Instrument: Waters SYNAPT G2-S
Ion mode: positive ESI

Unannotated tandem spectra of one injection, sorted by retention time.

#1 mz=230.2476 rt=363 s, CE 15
Dominant, above 50% of base peak:
107.058, 128.145, 150.946, 155.118, 166.066, 175.020, 187.125, 189.110, 204.074, 215.157, 230.250
Major, 15-50%:
145.088, 145.099, 154.080, 172.854, 191.119, 201.134, 217.068

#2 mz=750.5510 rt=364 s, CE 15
Dominant, above 50% of base peak:
750.550
Major, 15-50%:
646.509
Minor, 4-15%:
127.071, 227.204, 364.067, 398.872, 455.755, 466.382, 489.479, 496.402, 499.158, 499.373, 636.155, 676.423, 730.124, 732.543, 734.228, 741.473

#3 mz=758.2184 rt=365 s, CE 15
Dominant, above 50% of base peak:
281.051
Major, 15-50%:
147.066, 207.032, 221.084, 282.055, 326.966, 341.017, 429.087
Minor, 4-15%:
266.999, 282.049, 283.048, 327.964, 342.017, 355.066, 355.074, 415.040, 430.091, 503.107

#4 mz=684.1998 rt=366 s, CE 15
Dominant, above 50% of base peak:
221.084, 341.018
Major, 15-50%:
147.066, 207.033, 266.996, 281.051, 342.019, 343.015, 355.069, 400.986, 429.085, 684.203
Minor, 4-15%:
149.043, 208.039, 223.063, 356.065, 430.082, 431.088

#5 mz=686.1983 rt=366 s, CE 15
Dominant, above 50% of base peak:
147.065, 207.034, 341.019, 342.020, 343.015
Major, 15-50%:
221.086, 222.084, 223.081, 281.052, 341.011, 344.010, 355.069, 357.065, 401.981, 402.988, 429.085, 430.089, 431.081

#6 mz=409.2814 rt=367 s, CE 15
Dominant, above 50% of base peak:
176.879, 409.279
Major, 15-50%:
108.079, 141.068, 144.139, 153.052, 203.944, 215.086, 235.176, 241.037, 251.096, 268.266, 278.153, 296.297, 298.815, 301.139, 327.082, 396.179

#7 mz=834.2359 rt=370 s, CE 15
Dominant, above 50% of base peak:
221.085, 281.050, 283.049, 355.070, 356.074
Major, 15-50%:
147.066, 207.031, 222.087, 223.082, 266.998, 269.002, 282.049, 341.016, 356.067, 357.067, 834.240
Minor, 4-15%:
222.083, 282.058

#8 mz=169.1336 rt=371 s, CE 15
Dominant, above 50% of base peak:
153.048, 169.134
Major, 15-50%:
109.064

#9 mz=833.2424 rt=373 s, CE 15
Dominant, above 50% of base peak:
281.050, 355.069, 356.070
Major, 15-50%:
207.032, 221.085, 266.999, 268.000, 282.051, 283.049, 341.017, 357.067
Minor, 4-15%:
147.062, 147.067, 222.085, 357.076, 358.070, 400.983, 415.037

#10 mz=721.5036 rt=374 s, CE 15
Dominant, above 50% of base peak:
160.897, 208.149, 394.252, 400.787, 482.257, 506.421, 554.514
Major, 15-50%:
140.111, 227.109, 426.890, 516.051, 563.220, 613.707, 633.831, 650.269, 664.530, 676.514, 702.614

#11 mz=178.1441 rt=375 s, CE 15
Dominant, above 50% of base peak:
131.071, 151.091, 165.142, 166.121
Major, 15-50%:
100.123, 110.079, 119.048, 134.096, 151.122, 162.903, 178.147

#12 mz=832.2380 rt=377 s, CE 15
Dominant, above 50% of base peak:
281.052, 355.070
Major, 15-50%:
221.085, 267.000, 282.051, 341.017, 356.074, 357.068
Minor, 4-15%:
147.065, 207.032, 222.086, 341.024, 343.016, 356.065, 400.983, 415.036, 503.101, 832.242

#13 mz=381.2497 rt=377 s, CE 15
Dominant, above 50% of base peak:
240.230, 241.237, 323.239, 381.253
Major, 15-50%:
174.051, 176.878, 199.121, 202.988, 210.089, 231.125, 252.147, 253.901, 283.257, 284.255, 319.270, 342.018, 351.353, 361.069

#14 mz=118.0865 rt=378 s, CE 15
Dominant, above 50% of base peak:
118.087
Major, 15-50%:
101.131

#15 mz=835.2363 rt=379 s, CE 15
Dominant, above 50% of base peak:
221.083, 266.998, 281.051, 282.049, 355.066, 357.063
Major, 15-50%:
147.062, 205.053, 268.004, 283.051, 343.017, 355.074, 356.063, 356.076, 357.074, 358.067, 429.086, 835.239

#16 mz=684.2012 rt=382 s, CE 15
Dominant, above 50% of base peak:
341.017
Major, 15-50%:
147.066, 207.032, 221.084, 268.000, 325.986, 342.018, 355.069, 400.985, 429.087, 430.088, 430.096
Minor, 4-15%:
225.045, 266.997, 267.003, 281.057, 324.989, 684.201

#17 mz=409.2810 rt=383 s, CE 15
Dominant, above 50% of base peak:
243.113, 268.270, 327.081, 366.992
Major, 15-50%:
120.080, 153.071, 157.098, 175.114, 200.882, 219.895, 222.084, 269.118, 296.300, 324.104, 370.227, 374.242, 393.202, 393.254

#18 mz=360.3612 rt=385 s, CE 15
Dominant, above 50% of base peak:
268.298, 360.360
Minor, 4-15%:
119.085, 144.085, 188.069, 215.019, 218.105, 219.121, 222.125, 234.129, 240.272, 269.295, 269.302, 274.150, 284.188, 310.964, 316.367, 317.220

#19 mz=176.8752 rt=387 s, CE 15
Dominant, above 50% of base peak:
135.090, 150.112, 165.138, 166.143
Major, 15-50%:
105.071, 119.069, 122.096, 123.072, 124.062, 148.074, 151.123, 162.095, 166.149, 176.875

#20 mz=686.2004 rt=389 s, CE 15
Dominant, above 50% of base peak:
221.084, 342.017, 343.013
Major, 15-50%:
147.066, 207.031, 221.089, 222.083, 254.260, 266.999, 341.013, 342.011, 355.069, 357.069, 430.089, 431.086
Minor, 4-15%:
209.024, 282.055, 283.045

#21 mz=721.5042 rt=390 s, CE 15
Dominant, above 50% of base peak:
196.870, 459.238, 535.034, 567.007, 576.110, 618.547, 686.442, 707.399, 721.504
Major, 15-50%:
112.894, 122.861, 310.275, 345.125, 386.744, 513.280, 553.712, 601.718, 665.588

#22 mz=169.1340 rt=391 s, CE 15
Dominant, above 50% of base peak:
109.066, 130.050, 136.112, 142.067

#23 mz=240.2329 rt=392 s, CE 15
Dominant, above 50% of base peak:
121.102, 143.060, 196.110, 197.067, 222.173
Major, 15-50%:
122.062, 124.095, 129.067, 140.964, 142.087, 158.096, 177.967, 183.073, 198.979, 207.160, 209.030, 213.086, 226.122

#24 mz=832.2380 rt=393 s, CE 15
Dominant, above 50% of base peak:
355.068
Major, 15-50%:
147.065, 221.085, 267.000, 281.051, 282.048, 341.016, 356.070
Minor, 4-15%:
207.032, 221.080, 222.089, 282.054, 326.964, 357.068, 386.279, 415.037, 429.083, 832.235

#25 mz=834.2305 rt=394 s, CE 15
Dominant, above 50% of base peak:
281.051, 355.068, 356.070
Major, 15-50%:
147.066, 207.034, 221.084, 267.000, 267.998, 281.057, 282.048, 341.014, 357.064, 415.039, 834.234
Minor, 4-15%:
221.089, 222.087, 284.047, 598.802

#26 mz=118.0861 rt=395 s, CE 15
Dominant, above 50% of base peak:
104.045, 118.087

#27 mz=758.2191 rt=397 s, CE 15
Dominant, above 50% of base peak:
281.051
Major, 15-50%:
147.066, 207.033, 221.085, 341.019, 342.020, 415.037
Minor, 4-15%:
266.999, 282.048, 282.056, 283.046, 324.985, 326.965, 343.014, 355.072, 416.036, 503.110, 758.219

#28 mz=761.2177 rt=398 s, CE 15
Dominant, above 50% of base peak:
281.051, 283.050
Major, 15-50%:
147.069, 176.876, 208.031, 221.083, 222.084, 223.079, 284.052, 326.969, 341.013, 341.020, 342.018, 342.025, 344.019, 505.100, 508.095, 761.221

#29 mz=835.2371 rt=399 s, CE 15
Dominant, above 50% of base peak:
207.033, 281.050, 347.413, 355.074, 356.069, 357.065
Major, 15-50%:
148.065, 221.085, 222.085, 223.084, 266.995, 268.995, 281.058, 282.055, 283.049, 355.068, 402.986, 417.029

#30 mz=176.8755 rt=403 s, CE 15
Dominant, above 50% of base peak:
142.897, 162.093, 163.003, 163.120

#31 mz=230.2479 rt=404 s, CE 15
Dominant, above 50% of base peak:
118.075, 129.103, 148.076, 155.118, 174.127, 177.870, 187.097, 187.101, 188.144, 212.242, 213.111
Major, 15-50%:
167.070, 203.046

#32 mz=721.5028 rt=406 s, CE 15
Dominant, above 50% of base peak:
486.591
Major, 15-50%:
212.850, 245.133, 283.264, 331.701, 333.286, 341.009, 364.280, 378.774, 380.701, 387.131, 396.736, 431.691, 468.359, 504.805, 522.774, 529.322, 677.481

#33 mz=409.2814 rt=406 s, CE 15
Dominant, above 50% of base peak:
149.130, 183.118, 220.070, 346.772
Major, 15-50%:
164.142, 198.089, 220.136, 254.185, 279.032, 301.068, 305.110, 313.122, 353.288, 376.194, 393.312, 394.164, 398.278, 402.126

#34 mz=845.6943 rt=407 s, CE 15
Dominant, above 50% of base peak:
809.933, 845.693
Major, 15-50%:
115.124, 165.932, 266.999, 281.301, 358.889, 374.712, 440.788, 494.099, 538.948, 543.460, 687.060, 728.485, 748.228, 826.711, 828.364
Minor, 4-15%:
225.130

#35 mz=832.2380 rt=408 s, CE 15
Dominant, above 50% of base peak:
221.084, 281.049, 355.070
Major, 15-50%:
147.066, 207.032, 267.000, 282.051, 326.967, 341.015, 356.068
Minor, 4-15%:
222.081, 281.058, 283.044, 342.023, 356.075, 357.066, 400.986, 832.240

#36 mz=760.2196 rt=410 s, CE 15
Dominant, above 50% of base peak:
147.066, 281.047, 281.055, 282.051
Major, 15-50%:
221.086, 222.083, 266.997, 283.048, 324.984, 341.018, 342.022, 343.020, 355.071, 417.038, 429.091, 431.088, 505.101, 760.222

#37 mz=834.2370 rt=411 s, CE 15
Dominant, above 50% of base peak:
281.049, 282.052, 355.069, 356.070, 357.070
Major, 15-50%:
147.065, 208.031, 221.082, 221.091, 222.081, 222.089, 223.082, 267.000, 283.048, 341.016, 343.016, 357.059, 834.230

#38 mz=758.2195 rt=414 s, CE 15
Dominant, above 50% of base peak:
281.051
Major, 15-50%:
147.065, 207.033, 282.048, 341.019, 355.070, 503.107
Minor, 4-15%:
149.046, 221.087, 267.000, 282.055, 283.051, 299.059, 342.021, 415.037, 429.080, 430.081, 758.217

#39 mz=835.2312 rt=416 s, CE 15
Dominant, above 50% of base peak:
207.031, 221.085, 281.050, 283.049, 355.071, 356.068, 357.069
Major, 15-50%:
208.035, 222.084, 223.086, 266.994, 267.001, 281.057, 282.054, 341.017, 417.035, 808.575, 810.582

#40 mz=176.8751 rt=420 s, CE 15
Dominant, above 50% of base peak:
106.064, 106.075, 121.090
Major, 15-50%:
106.054, 109.075, 118.050, 122.094, 130.069, 133.050, 144.084, 161.097, 165.139, 166.152

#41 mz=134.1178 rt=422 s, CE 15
Dominant, above 50% of base peak:
103.972, 104.121, 134.116
Major, 15-50%:
104.856

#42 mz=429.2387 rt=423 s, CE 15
Dominant, above 50% of base peak:
147.066, 311.294, 341.020
Major, 15-50%:
149.044, 183.091, 229.879, 242.135, 309.279, 312.302, 326.963, 342.020, 343.013, 344.018, 356.292
Minor, 4-15%:
150.042, 343.021, 400.901, 400.987

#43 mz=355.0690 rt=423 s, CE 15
Dominant, above 50% of base peak:
250.969, 266.999
Major, 15-50%:
137.107, 158.095, 176.987, 222.936, 247.183, 251.973, 252.965, 254.944, 259.923, 267.007, 267.997, 268.997, 324.988, 326.251, 338.342, 339.185

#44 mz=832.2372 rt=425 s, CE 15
Dominant, above 50% of base peak:
281.051, 355.069
Major, 15-50%:
147.066, 221.085, 266.999, 282.051, 341.015, 356.069, 357.067
Minor, 4-15%:
207.031, 222.086, 326.967, 341.024, 342.016, 343.012, 415.038, 429.086, 832.239

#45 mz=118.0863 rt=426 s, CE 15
Dominant, above 50% of base peak:
118.085
Major, 15-50%:
101.940, 103.981

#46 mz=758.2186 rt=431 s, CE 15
Dominant, above 50% of base peak:
281.051
Major, 15-50%:
147.065, 207.032, 221.084, 282.051, 341.018, 342.018
Minor, 4-15%:
222.086, 283.048, 326.964, 327.967, 343.015, 355.070, 415.031, 429.084, 429.093, 503.105, 758.225

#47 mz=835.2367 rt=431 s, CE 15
Dominant, above 50% of base peak:
281.051, 355.069, 357.065
Major, 15-50%:
147.065, 207.032, 221.084, 223.082, 267.000, 282.050, 283.049, 328.972, 341.019, 342.015, 343.017, 356.066, 356.075, 358.067, 505.101

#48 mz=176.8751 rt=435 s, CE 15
Dominant, above 50% of base peak:
103.956, 109.072, 120.982, 125.046, 132.080, 135.090, 160.073, 163.087
Major, 15-50%:
135.078, 153.073, 165.143, 174.095, 176.872

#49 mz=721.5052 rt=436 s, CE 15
Dominant, above 50% of base peak:
133.103, 176.874, 449.766, 472.686, 707.202
Major, 15-50%:
261.846, 289.029, 318.891, 334.781, 372.830, 453.677, 484.482, 574.631, 582.719, 590.163, 603.467, 605.483, 648.462

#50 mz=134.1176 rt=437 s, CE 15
Dominant, above 50% of base peak:
134.117
Major, 15-50%:
107.969, 112.911, 123.984, 129.018, 132.082

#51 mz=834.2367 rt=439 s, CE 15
Dominant, above 50% of base peak:
221.086, 281.050, 282.053, 355.067, 356.070
Major, 15-50%:
207.032, 222.082, 223.084, 267.001, 267.994, 268.997, 282.046, 283.054, 326.961, 341.018, 357.067, 415.899, 426.199

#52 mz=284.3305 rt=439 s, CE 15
Dominant, above 50% of base peak:
284.333
Major, 15-50%:
190.145
Minor, 4-15%:
129.071, 134.062, 144.928, 145.099, 165.136, 171.078, 172.075, 172.112, 178.961, 180.944, 190.151, 203.117, 231.156, 251.170, 253.096, 268.138

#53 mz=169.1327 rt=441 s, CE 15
Dominant, above 50% of base peak:
157.062

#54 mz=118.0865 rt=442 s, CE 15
Dominant, above 50% of base peak:
107.972, 109.889, 118.084

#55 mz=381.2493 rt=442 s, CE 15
Dominant, above 50% of base peak:
240.232, 264.080
Major, 15-50%:
107.051, 111.059, 116.108, 129.072, 144.926, 206.130, 241.232, 254.968, 283.213, 292.079, 295.221, 296.290, 324.990, 325.201, 325.265, 328.303

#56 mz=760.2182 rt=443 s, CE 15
Dominant, above 50% of base peak:
221.084, 281.051, 282.051
Major, 15-50%:
147.068, 149.043, 207.031, 265.020, 283.044, 283.050, 326.963, 341.013, 342.017, 343.017, 355.066, 416.043, 417.032, 430.083
Minor, 4-15%:
415.034

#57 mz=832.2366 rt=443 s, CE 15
Dominant, above 50% of base peak:
281.050, 355.069
Major, 15-50%:
147.065, 221.084, 222.083, 266.997, 267.003, 282.053, 283.049, 341.018, 356.072, 357.067
Minor, 4-15%:
231.917, 267.998, 326.967, 400.983, 429.086, 832.236

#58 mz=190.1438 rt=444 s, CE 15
Dominant, above 50% of base peak:
135.044
Major, 15-50%:
107.050, 116.048, 120.078, 131.062, 133.012, 133.017, 135.064, 136.100, 148.098, 161.104, 163.095, 176.104, 176.127, 190.145
Minor, 4-15%:
176.108

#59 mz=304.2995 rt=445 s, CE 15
Dominant, above 50% of base peak:
212.237, 304.298
Major, 15-50%:
213.239, 262.177
Minor, 4-15%:
104.992, 129.027, 134.124, 143.108, 147.118, 198.091, 214.242, 228.142, 239.832, 246.188, 266.996, 267.003, 286.814, 290.174

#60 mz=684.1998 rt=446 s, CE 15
Dominant, above 50% of base peak:
221.086, 341.017, 429.090
Major, 15-50%:
147.066, 207.033, 266.999, 324.987, 342.016, 343.011, 355.070, 356.069, 429.078, 430.088, 431.084, 684.198
Minor, 4-15%:
266.993, 281.050, 400.979

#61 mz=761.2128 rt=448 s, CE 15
Dominant, above 50% of base peak:
281.050, 282.050, 342.015
Major, 15-50%:
147.065, 149.060, 207.029, 283.042, 283.051, 284.047, 326.963, 328.974, 341.015, 343.013, 417.037, 430.089, 432.087, 506.104, 761.221

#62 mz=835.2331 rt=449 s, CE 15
Dominant, above 50% of base peak:
221.085, 281.051, 355.066, 357.068
Major, 15-50%:
176.875, 222.088, 223.082, 266.995, 281.057, 282.053, 283.050, 284.055, 326.971, 342.020, 355.073, 356.073, 416.043, 835.232

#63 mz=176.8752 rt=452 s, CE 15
Dominant, above 50% of base peak:
136.021, 144.067, 174.090
Major, 15-50%:
103.957, 109.074, 134.068, 161.032, 161.083, 165.102, 166.148, 169.065

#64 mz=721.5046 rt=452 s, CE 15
Dominant, above 50% of base peak:
112.078, 133.097, 181.854, 283.265, 315.232, 498.283, 539.307, 631.497
Major, 15-50%:
114.892, 144.928, 162.903, 221.050, 384.919, 429.974, 436.801, 440.207, 493.335, 527.647

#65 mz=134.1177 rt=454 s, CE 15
Dominant, above 50% of base peak:
115.155
Major, 15-50%:
100.114, 101.983, 113.893, 114.090, 134.116

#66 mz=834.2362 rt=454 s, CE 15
Dominant, above 50% of base peak:
147.066, 221.084, 267.001, 281.050, 282.052, 355.071, 356.071, 357.067
Major, 15-50%:
207.033, 208.033, 210.087, 223.088, 266.994, 283.052, 341.017, 355.063, 415.036, 429.089

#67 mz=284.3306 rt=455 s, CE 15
Dominant, above 50% of base peak:
284.332
Major, 15-50%:
132.082, 138.019, 157.089, 176.130, 186.178, 201.102, 216.171, 222.978, 242.162
Minor, 4-15%:
117.111, 120.846, 156.120, 200.189, 206.017, 229.951, 241.195, 250.969

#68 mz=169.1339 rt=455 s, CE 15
Dominant, above 50% of base peak:
107.060, 126.095, 153.115
Major, 15-50%:
169.135

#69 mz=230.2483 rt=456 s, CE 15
Dominant, above 50% of base peak:
119.050, 147.058, 173.106, 186.104, 214.941, 219.168
Major, 15-50%:
113.074, 133.104, 147.078, 155.120, 174.101, 191.002, 211.095, 213.119

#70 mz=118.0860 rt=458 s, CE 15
Dominant, above 50% of base peak:
118.087
Major, 15-50%:
112.206

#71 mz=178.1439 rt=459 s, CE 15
Dominant, above 50% of base peak:
101.954, 120.982, 166.147
Major, 15-50%:
102.026, 109.144, 118.067, 122.979, 124.090, 151.118, 178.144

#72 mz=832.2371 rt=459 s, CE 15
Dominant, above 50% of base peak:
281.050, 355.069
Major, 15-50%:
221.084, 266.999, 282.049, 341.016, 356.072, 357.069, 400.983
Minor, 4-15%:
147.066, 207.034, 212.753, 222.087, 268.998, 326.963, 415.033, 429.083, 832.230

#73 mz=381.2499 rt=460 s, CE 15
Dominant, above 50% of base peak:
240.229, 245.166, 324.320, 324.986, 381.249
Major, 15-50%:
126.132, 169.094, 171.110, 177.065, 202.145, 218.118, 266.154, 297.936, 300.250, 325.232, 327.979, 366.176, 371.245

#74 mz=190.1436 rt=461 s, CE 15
Dominant, above 50% of base peak:
105.046, 110.094, 143.076, 148.040, 149.046, 190.143
Major, 15-50%:
107.038, 107.048, 109.078, 130.067, 133.015, 135.048, 143.072, 148.087, 149.072, 162.095, 165.072, 174.101
